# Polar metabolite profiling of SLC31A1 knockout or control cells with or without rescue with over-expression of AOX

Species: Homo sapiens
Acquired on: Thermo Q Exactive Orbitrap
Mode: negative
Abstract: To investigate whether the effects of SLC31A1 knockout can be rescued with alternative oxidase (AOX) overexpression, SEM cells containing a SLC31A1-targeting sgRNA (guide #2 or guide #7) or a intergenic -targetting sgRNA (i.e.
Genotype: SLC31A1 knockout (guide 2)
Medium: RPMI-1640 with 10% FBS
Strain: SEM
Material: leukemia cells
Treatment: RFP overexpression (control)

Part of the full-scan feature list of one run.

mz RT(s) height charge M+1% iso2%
129.056 509 1.6e5 - - -
114.056 509 1.6e5 - - -
199.991 509 1.4e5 - - -
223.000 509 1.4e5 - - -
355.034 509 1.4e5 1 10 -
268.018 509 9.3e4 - - -
423.115 509 8.0e4 - - -
229.997 509 6.6e4 - - -
269.014 510 1.8e5 - - -
291.072 510 7.4e5 - - -
145.023 510 4.0e5 - - -
95.980 510 2.9e5 - - -
123.062 510 2.4e5 - - -
373.045 510 2.3e5 1 22 -
187.023 510 1.8e5 - - -
212.003 510 1.8e5 - - -
319.031 510 1.5e5 - - -
198.986 510 1.5e5 - - -
345.067 510 1.5e5 - - -
317.051 510 1.4e5 - - -
157.051 510 1.3e5 - - -
100.012 510 1.2e5 - - -
183.007 510 1.2e5 - - -
273.073 510 1.1e5 - - -
451.023 510 1.1e5 - - -
309.083 510 1.1e5 - - -
451.092 510 9.7e4 - - -
275.077 510 8.1e4 - - -
230.067 510 7.2e4 - - -
121.030 512 5.5e5 - - -
173.046 512 1.3e5 - - -
445.099 512 1.2e5 - - -
146.025 512 1.2e5 - - -
251.078 512 7.4e4 - - -
607.941 512 7.2e4 - - -
397.100 512 7.0e4 - - -
233.155 512 6.7e4 - - -
165.035 513 1.0e6 - - -
145.009 513 8.6e5 - - -
163.074 513 7.6e5 - - -
439.091 513 5.2e5 1 17 -
165.020 513 5.1e5 - - -
419.064 513 3.5e5 1 33 -
108.004 513 2.5e5 - - -
98.025 513 2.2e5 - - -
165.053 513 1.8e5 - - -
383.986 513 1.7e5 - - -
408.060 513 1.6e5 - - -
395.046 513 1.5e5 - - -
438.095 513 1.4e5 - - -
199.171 513 1.4e5 - - -
380.091 513 1.3e5 - - -
87.045 513 1.2e5 - - -
280.983 513 1.1e5 - - -
609.116 513 1.1e5 - - -
371.047 513 1.1e5 - - -
405.030 513 1.1e5 - - -
408.086 513 9.7e4 - - -
333.084 513 9.3e4 - - -
418.069 513 9.3e4 - - -
238.979 513 7.4e4 - - -
497.096 513 7.2e4 - - -
397.080 513 7.2e4 - - -
383.065 515 4.7e5 1 11 -
154.062 515 4.3e5 - - -
381.085 515 3.2e5 1 9 -
379.051 515 2.4e5 - - -
401.058 515 2.2e5 - - -
200.998 515 1.9e5 - - -
221.031 515 1.9e5 - - -
205.036 515 1.4e5 - - -
227.202 515 1.3e5 - - -
380.065 515 1.3e5 - - -
381.050 515 1.1e5 - - -
120.038 515 1.1e5 - - -
448.123 515 1.0e5 - - -
257.031 515 1.0e5 - - -
222.992 515 9.7e4 - - -
429.090 515 9.0e4 - - -
469.102 515 8.4e4 - - -
230.986 515 8.4e4 - - -
381.031 515 7.7e4 - - -
399.024 515 7.3e4 - - -
439.149 516 5.6e5 1 21 8
383.047 516 5.5e5 1 17 -
351.094 516 2.5e5 - - -
462.079 516 1.1e5 - - -
106.996 516 5.4e5 - - -
122.025 516 3.9e5 - - -
143.108 516 2.2e5 - - -
115.040 516 2.0e5 - - -
145.051 516 1.8e5 - - -
164.990 516 1.8e5 - - -
292.073 516 1.8e5 - - -
72.993 516 1.7e5 - - -
127.040 516 1.6e5 - - -
422.144 516 1.5e5 1 30 -
171.067 516 1.4e5 - - -
126.020 516 1.3e5 - - -
199.025 516 1.3e5 - - -
